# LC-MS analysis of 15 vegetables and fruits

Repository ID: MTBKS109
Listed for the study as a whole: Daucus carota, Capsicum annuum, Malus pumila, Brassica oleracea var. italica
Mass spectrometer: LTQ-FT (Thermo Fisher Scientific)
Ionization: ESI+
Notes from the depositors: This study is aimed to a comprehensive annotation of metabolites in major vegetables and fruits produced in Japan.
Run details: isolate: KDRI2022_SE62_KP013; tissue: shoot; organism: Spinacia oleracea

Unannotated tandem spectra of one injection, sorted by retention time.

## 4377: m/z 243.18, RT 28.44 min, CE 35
x = 114.90 | height = 24; x = 115.85 | height = 28; x = 127.97 | height = 43
x = 133.00 | height = 27; x = 157.15 | height = 7; x = 157.96 | height = 100
x = 174.99 | height = 58; x = 198.07 | height = 90; x = 225.16 | height = 48
x = 226.14 | height = 35

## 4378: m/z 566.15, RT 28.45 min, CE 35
x = 176.91 | height = 89; x = 268.34 | height = 6; x = 268.98 | height = 44
x = 335.11 | height = 12; x = 353.05 | height = 100; x = 426.91 | height = 33
x = 437.13 | height = 3; x = 444.72 | height = 26; x = 547.53 | height = 5
x = 548.31 | height = 5

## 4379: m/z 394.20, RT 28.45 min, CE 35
x = 229.93 | height = 6; x = 247.01 | height = 4; x = 248.02 | height = 14
x = 265.00 | height = 100; x = 289.12 | height = 10; x = 302.12 | height = 16
x = 319.09 | height = 5; x = 330.14 | height = 44; x = 349.19 | height = 7
x = 376.10 | height = 7

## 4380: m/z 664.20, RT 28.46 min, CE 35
x = 308.08 | height = 52; x = 372.84 | height = 7; x = 437.21 | height = 13
x = 470.16 | height = 7; x = 502.11 | height = 100; x = 535.16 | height = 30
x = 548.19 | height = 3; x = 566.34 | height = 12; x = 589.20 | height = 3
x = 646.30 | height = 9

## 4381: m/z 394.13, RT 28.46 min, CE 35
x = 162.01 | height = 4; x = 229.89 | height = 7; x = 248.04 | height = 12
x = 265.02 | height = 100; x = 289.05 | height = 7; x = 302.12 | height = 14
x = 319.02 | height = 5; x = 330.15 | height = 40; x = 349.18 | height = 6
x = 376.20 | height = 6

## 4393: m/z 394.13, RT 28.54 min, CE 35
x = 162.04 | height = 3; x = 229.92 | height = 5; x = 247.02 | height = 2
x = 247.96 | height = 13; x = 265.00 | height = 100; x = 302.20 | height = 3
x = 319.14 | height = 4; x = 330.17 | height = 9; x = 376.07 | height = 2

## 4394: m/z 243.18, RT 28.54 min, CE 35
x = 115.01 | height = 22; x = 116.00 | height = 25; x = 127.96 | height = 36
x = 132.99 | height = 20; x = 156.97 | height = 8; x = 158.04 | height = 100
x = 174.99 | height = 62; x = 198.02 | height = 83; x = 225.07 | height = 41
x = 226.16 | height = 38

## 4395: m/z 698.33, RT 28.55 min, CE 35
x = 423.28 | height = 9; x = 427.26 | height = 8; x = 453.37 | height = 8
x = 502.25 | height = 47; x = 551.69 | height = 16; x = 552.39 | height = 55
x = 584.32 | height = 11; x = 599.26 | height = 86; x = 623.34 | height = 100
x = 680.47 | height = 11

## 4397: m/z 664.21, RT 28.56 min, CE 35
x = 308.11 | height = 67; x = 373.08 | height = 7; x = 437.24 | height = 21
x = 470.22 | height = 9; x = 502.17 | height = 100; x = 535.12 | height = 43
x = 566.25 | height = 18; x = 589.10 | height = 3; x = 626.91 | height = 4
x = 646.14 | height = 13

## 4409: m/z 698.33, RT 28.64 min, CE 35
x = 324.15 | height = 8; x = 423.18 | height = 10; x = 453.34 | height = 10
x = 502.23 | height = 49; x = 524.38 | height = 12; x = 552.24 | height = 68
x = 595.43 | height = 6; x = 599.34 | height = 77; x = 623.29 | height = 100
x = 680.27 | height = 11

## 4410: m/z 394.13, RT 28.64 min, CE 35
x = 161.91 | height = 3; x = 229.85 | height = 6; x = 247.16 | height = 4
x = 247.97 | height = 11; x = 265.01 | height = 100; x = 319.14 | height = 4
x = 330.23 | height = 5; x = 376.15 | height = 3

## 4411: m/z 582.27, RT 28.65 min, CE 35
x = 180.98 | height = 86; x = 198.00 | height = 100; x = 518.26 | height = 5
x = 526.24 | height = 10; x = 527.94 | height = 6; x = 537.64 | height = 6
x = 556.62 | height = 10; x = 563.92 | height = 17; x = 565.32 | height = 8
x = 573.90 | height = 8

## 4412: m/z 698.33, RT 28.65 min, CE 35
x = 423.16 | height = 13; x = 453.27 | height = 12; x = 502.21 | height = 55
x = 503.16 | height = 12; x = 552.25 | height = 72; x = 553.32 | height = 30
x = 599.28 | height = 81; x = 600.38 | height = 46; x = 623.28 | height = 100
x = 624.34 | height = 54

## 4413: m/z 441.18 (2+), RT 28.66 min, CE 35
x = 135.82 | height = 10; x = 239.09 | height = 8; x = 245.09 | height = 10
x = 342.06 | height = 8; x = 389.68 | height = 24; x = 403.64 | height = 100
x = 423.00 | height = 9; x = 432.16 | height = 20; x = 575.29 | height = 9
x = 643.30 | height = 45

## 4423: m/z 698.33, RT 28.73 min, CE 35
x = 423.31 | height = 11; x = 453.25 | height = 10; x = 502.29 | height = 44
x = 524.29 | height = 11; x = 534.27 | height = 9; x = 552.21 | height = 68
x = 595.42 | height = 7; x = 599.30 | height = 96; x = 623.27 | height = 100
x = 680.38 | height = 11

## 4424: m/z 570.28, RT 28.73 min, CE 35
x = 197.01 | height = 5; x = 227.01 | height = 10; x = 356.23 | height = 2
x = 374.23 | height = 55; x = 423.22 | height = 16; x = 456.34 | height = 4
x = 471.20 | height = 100; x = 551.76 | height = 5; x = 552.40 | height = 8

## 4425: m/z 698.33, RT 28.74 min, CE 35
x = 423.26 | height = 12; x = 502.22 | height = 52; x = 503.14 | height = 16
x = 552.27 | height = 74; x = 553.32 | height = 25; x = 599.27 | height = 87
x = 600.39 | height = 36; x = 623.24 | height = 100; x = 624.27 | height = 55
x = 680.29 | height = 13

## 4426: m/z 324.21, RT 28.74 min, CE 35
x = 211.97 | height = 3; x = 268.10 | height = 100

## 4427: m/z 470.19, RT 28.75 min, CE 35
x = 276.11 | height = 13; x = 294.13 | height = 24; x = 297.12 | height = 3
x = 305.15 | height = 8; x = 341.14 | height = 2; x = 415.84 | height = 2
x = 426.20 | height = 3; x = 433.21 | height = 3; x = 434.11 | height = 7
x = 452.13 | height = 100

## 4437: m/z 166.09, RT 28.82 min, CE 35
x = 119.89 | height = 100; x = 148.88 | height = 4

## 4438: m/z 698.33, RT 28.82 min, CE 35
x = 423.24 | height = 10; x = 453.15 | height = 11; x = 502.18 | height = 53
x = 503.30 | height = 16; x = 552.24 | height = 64; x = 553.29 | height = 27
x = 599.28 | height = 77; x = 600.32 | height = 42; x = 623.27 | height = 100
x = 624.27 | height = 50

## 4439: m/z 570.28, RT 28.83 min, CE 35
x = 197.02 | height = 5; x = 199.01 | height = 3; x = 227.08 | height = 10
x = 356.14 | height = 3; x = 374.20 | height = 64; x = 423.22 | height = 14
x = 456.22 | height = 7; x = 471.20 | height = 100; x = 551.66 | height = 3
x = 552.27 | height = 11

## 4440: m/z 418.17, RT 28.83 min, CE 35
x = 146.88 | height = 13; x = 148.02 | height = 9; x = 238.03 | height = 100
x = 255.98 | height = 4; x = 268.13 | height = 3; x = 286.00 | height = 15
x = 296.70 | height = 5; x = 381.95 | height = 5; x = 400.10 | height = 15
x = 408.39 | height = 3

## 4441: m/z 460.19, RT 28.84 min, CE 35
x = 298.13 | height = 7; x = 313.14 | height = 100; x = 331.18 | height = 11
x = 442.15 | height = 2

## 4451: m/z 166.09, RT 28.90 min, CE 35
x = 119.89 | height = 100; x = 148.89 | height = 5

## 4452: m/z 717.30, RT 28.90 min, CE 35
x = 275.19 | height = 5; x = 339.14 | height = 4; x = 432.20 | height = 6
x = 475.26 | height = 12; x = 492.23 | height = 100; x = 536.24 | height = 25
x = 657.28 | height = 4; x = 672.31 | height = 17; x = 689.27 | height = 14
x = 700.31 | height = 13

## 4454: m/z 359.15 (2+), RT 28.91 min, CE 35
x = 164.98 | height = 12; x = 246.62 | height = 2; x = 336.22 | height = 100
x = 344.11 | height = 3; x = 350.62 | height = 12; x = 492.28 | height = 7
x = 536.15 | height = 23; x = 537.23 | height = 3

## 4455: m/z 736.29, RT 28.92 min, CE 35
x = 433.32 | height = 19; x = 461.24 | height = 56; x = 540.17 | height = 88
x = 562.31 | height = 38; x = 568.36 | height = 18; x = 590.22 | height = 82
x = 633.25 | height = 19; x = 637.26 | height = 21; x = 661.20 | height = 18
x = 718.28 | height = 100

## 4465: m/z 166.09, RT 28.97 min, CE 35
x = 119.91 | height = 100; x = 148.94 | height = 4

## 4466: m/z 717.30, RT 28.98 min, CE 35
x = 275.20 | height = 4; x = 357.24 | height = 4; x = 432.21 | height = 5
x = 475.25 | height = 12; x = 492.25 | height = 100; x = 536.21 | height = 24
x = 657.20 | height = 4; x = 672.23 | height = 22; x = 689.27 | height = 15
x = 700.37 | height = 14

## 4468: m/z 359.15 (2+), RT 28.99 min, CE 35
x = 146.97 | height = 2; x = 164.91 | height = 14; x = 336.22 | height = 100
x = 344.09 | height = 4; x = 350.59 | height = 13; x = 492.25 | height = 7
x = 536.18 | height = 25; x = 537.27 | height = 3

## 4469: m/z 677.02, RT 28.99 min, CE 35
x = 345.80 | height = 100; x = 389.37 | height = 32; x = 511.10 | height = 57
x = 544.07 | height = 32; x = 627.25 | height = 74; x = 632.23 | height = 54
x = 644.14 | height = 29; x = 658.45 | height = 30; x = 659.19 | height = 77
x = 660.29 | height = 39

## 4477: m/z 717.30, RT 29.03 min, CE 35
x = 275.18 | height = 5; x = 427.12 | height = 4; x = 432.28 | height = 6
x = 475.26 | height = 14; x = 492.23 | height = 100; x = 536.25 | height = 31
x = 657.33 | height = 4; x = 672.29 | height = 22; x = 689.28 | height = 14
x = 700.24 | height = 20

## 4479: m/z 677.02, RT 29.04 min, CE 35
x = 346.03 | height = 100; x = 389.35 | height = 33; x = 417.03 | height = 68
x = 504.02 | height = 30; x = 511.01 | height = 20; x = 512.18 | height = 33
x = 615.63 | height = 24; x = 658.56 | height = 36; x = 659.45 | height = 85
x = 660.38 | height = 71

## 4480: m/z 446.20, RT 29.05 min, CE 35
x = 147.08 | height = 4; x = 165.97 | height = 100; x = 299.09 | height = 5
x = 313.24 | height = 8; x = 317.29 | height = 6; x = 331.45 | height = 5
x = 405.26 | height = 4; x = 428.23 | height = 18; x = 429.23 | height = 5
x = 437.86 | height = 8

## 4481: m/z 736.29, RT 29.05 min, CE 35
x = 433.26 | height = 17; x = 461.24 | height = 44; x = 540.24 | height = 72
x = 562.25 | height = 34; x = 590.26 | height = 80; x = 633.35 | height = 24
x = 637.26 | height = 20; x = 661.34 | height = 18; x = 679.31 | height = 13
x = 718.26 | height = 100

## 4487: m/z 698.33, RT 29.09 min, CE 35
x = 423.32 | height = 10; x = 453.25 | height = 11; x = 502.22 | height = 47
x = 524.34 | height = 9; x = 534.25 | height = 8; x = 552.28 | height = 64
x = 595.29 | height = 8; x = 599.27 | height = 86; x = 623.25 | height = 100
x = 680.32 | height = 12

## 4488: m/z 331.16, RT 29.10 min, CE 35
x = 119.91 | height = 7; x = 165.92 | height = 100; x = 313.21 | height = 5
x = 314.04 | height = 2

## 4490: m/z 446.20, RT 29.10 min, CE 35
x = 147.03 | height = 3; x = 165.95 | height = 100; x = 350.71 | height = 3
x = 352.63 | height = 4; x = 366.46 | height = 4; x = 371.29 | height = 4
x = 388.96 | height = 4; x = 402.16 | height = 4; x = 410.49 | height = 4
x = 428.17 | height = 13

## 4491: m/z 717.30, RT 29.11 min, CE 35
x = 475.28 | height = 12; x = 492.28 | height = 100; x = 493.29 | height = 25
x = 536.27 | height = 27; x = 537.41 | height = 6; x = 672.35 | height = 19
x = 673.28 | height = 10; x = 689.33 | height = 13; x = 700.24 | height = 17
x = 701.25 | height = 7

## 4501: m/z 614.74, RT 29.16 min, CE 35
x = 197.04 | height = 6; x = 344.17 | height = 100; x = 386.05 | height = 5
x = 415.19 | height = 45; x = 416.15 | height = 7; x = 467.19 | height = 26
x = 468.13 | height = 7; x = 481.29 | height = 5; x = 596.27 | height = 22
x = 597.32 | height = 9

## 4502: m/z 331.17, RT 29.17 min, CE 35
x = 119.91 | height = 6; x = 166.00 | height = 100; x = 313.10 | height = 3

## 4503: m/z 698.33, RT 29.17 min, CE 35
x = 423.21 | height = 9; x = 427.21 | height = 8; x = 453.27 | height = 12
x = 502.23 | height = 44; x = 524.25 | height = 9; x = 534.27 | height = 7
x = 552.25 | height = 63; x = 599.26 | height = 87; x = 623.24 | height = 100
x = 680.38 | height = 8

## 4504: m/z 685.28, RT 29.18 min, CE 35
x = 520.17 | height = 100

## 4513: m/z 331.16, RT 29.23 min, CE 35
x = 119.97 | height = 7; x = 166.03 | height = 100; x = 313.13 | height = 6
x = 314.16 | height = 2

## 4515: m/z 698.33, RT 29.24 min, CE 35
x = 423.20 | height = 11; x = 427.27 | height = 10; x = 453.19 | height = 11
x = 502.22 | height = 46; x = 524.30 | height = 10; x = 552.25 | height = 63
x = 583.27 | height = 9; x = 599.26 | height = 90; x = 623.24 | height = 100
x = 680.24 | height = 12

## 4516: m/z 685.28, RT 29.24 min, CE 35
x = 520.18 | height = 100

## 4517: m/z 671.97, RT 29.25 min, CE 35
x = 390.59 | height = 38; x = 484.95 | height = 37; x = 506.17 | height = 61
x = 507.12 | height = 62; x = 598.04 | height = 38; x = 598.65 | height = 36
x = 607.88 | height = 41; x = 609.99 | height = 35; x = 653.98 | height = 49
x = 654.61 | height = 100

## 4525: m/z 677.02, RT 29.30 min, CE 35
x = 311.59 | height = 17; x = 418.97 | height = 31; x = 473.23 | height = 33
x = 510.94 | height = 33; x = 512.04 | height = 36; x = 548.02 | height = 100
x = 560.08 | height = 20; x = 658.19 | height = 37; x = 659.39 | height = 42
x = 660.37 | height = 31

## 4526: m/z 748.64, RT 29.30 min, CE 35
x = 301.00 | height = 32; x = 565.22 | height = 22; x = 621.85 | height = 24
x = 622.47 | height = 22; x = 703.58 | height = 100; x = 704.42 | height = 32
x = 730.10 | height = 49; x = 731.08 | height = 20; x = 738.78 | height = 45
x = 739.39 | height = 31

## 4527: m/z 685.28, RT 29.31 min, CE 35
x = 520.16 | height = 100

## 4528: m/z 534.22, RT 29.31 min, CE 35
x = 166.02 | height = 80; x = 333.07 | height = 4; x = 350.97 | height = 17
x = 369.12 | height = 100; x = 405.08 | height = 3; x = 516.30 | height = 2
x = 525.09 | height = 2

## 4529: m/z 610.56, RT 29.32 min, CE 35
x = 444.50 | height = 23; x = 445.13 | height = 25; x = 481.20 | height = 48
x = 482.23 | height = 22; x = 520.07 | height = 33; x = 565.54 | height = 22
x = 574.34 | height = 24; x = 592.17 | height = 62; x = 593.26 | height = 100
x = 599.31 | height = 27

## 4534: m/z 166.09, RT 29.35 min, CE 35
x = 119.92 | height = 100; x = 148.91 | height = 4

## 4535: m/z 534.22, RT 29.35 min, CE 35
x = 165.93 | height = 100; x = 333.14 | height = 4; x = 351.07 | height = 21
x = 369.13 | height = 62

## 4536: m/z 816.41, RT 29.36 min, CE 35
x = 332.18 | height = 14; x = 351.07 | height = 64; x = 369.16 | height = 19
x = 480.20 | height = 100; x = 498.02 | height = 33; x = 549.30 | height = 14
x = 581.29 | height = 47; x = 599.21 | height = 85; x = 709.29 | height = 41
x = 798.38 | height = 74

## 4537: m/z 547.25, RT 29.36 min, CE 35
x = 166.11 | height = 2; x = 220.04 | height = 43; x = 337.99 | height = 4
x = 381.94 | height = 100; x = 414.44 | height = 2; x = 472.07 | height = 3
x = 528.28 | height = 6; x = 529.20 | height = 7; x = 530.33 | height = 18
x = 537.32 | height = 2

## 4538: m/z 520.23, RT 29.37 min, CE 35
x = 165.89 | height = 7; x = 337.11 | height = 10; x = 355.09 | height = 100
x = 373.10 | height = 16; x = 374.15 | height = 4; x = 440.32 | height = 5
x = 474.17 | height = 32; x = 476.22 | height = 3; x = 502.23 | height = 11
x = 503.18 | height = 4

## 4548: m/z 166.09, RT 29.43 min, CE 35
x = 119.91 | height = 100; x = 148.88 | height = 5

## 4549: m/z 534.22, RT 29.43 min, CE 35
x = 165.96 | height = 100; x = 333.05 | height = 2; x = 351.05 | height = 18
x = 369.08 | height = 19
